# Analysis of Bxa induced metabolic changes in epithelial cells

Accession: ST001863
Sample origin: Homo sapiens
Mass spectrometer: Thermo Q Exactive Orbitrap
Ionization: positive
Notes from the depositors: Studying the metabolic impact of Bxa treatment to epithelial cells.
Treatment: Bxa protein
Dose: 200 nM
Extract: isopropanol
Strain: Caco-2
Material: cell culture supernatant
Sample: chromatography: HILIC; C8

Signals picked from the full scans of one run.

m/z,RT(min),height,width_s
560.471,0.45,5.9e4,1
214.228,0.45,4.1e4,2
510.437,0.45,2.9e4,1
356.280,0.45,2.8e4,4
203.053,0.45,2.8e4,1
118.123,0.45,2.7e4,1
576.466,0.45,2.6e4,1
466.411,0.45,2.6e4,2
241.247,0.45,2.6e4,1
78.723,0.45,2.4e4,1
187.181,0.45,2.2e4,1
550.629,0.45,2.0e4,1
212.212,0.45,1.8e4,2
592.531,0.45,1.8e4,1
365.106,0.46,6.9e4,2
273.254,0.46,6.3e4,3
118.086,0.46,4.9e4,42
444.309,0.46,3.2e4,16
334.223,0.46,2.7e4,13
290.196,0.46,1.9e4,4
316.212,0.46,1.9e4,9
422.384,0.46,1.7e4,4
215.089,0.46,1.7e4,6
350.218,0.46,1.7e4,18
371.316,0.47,5.6e4,42
391.285,0.47,3.5e4,8
318.228,0.47,2.4e4,6
276.181,0.47,1.9e4,3
210.058,0.47,1.8e4,28
553.460,0.47,1.8e4,2
226.952,0.47,1.1e5,3
216.923,0.47,6.7e4,3
144.982,0.47,4.3e4,30
185.115,0.47,3.4e4,6
90.977,0.47,2.8e4,4
274.201,0.47,2.3e4,2
86.096,0.48,4.1e4,38
158.964,0.48,3.5e4,3
144.102,0.48,3.2e4,27
243.942,0.48,2.9e4,5
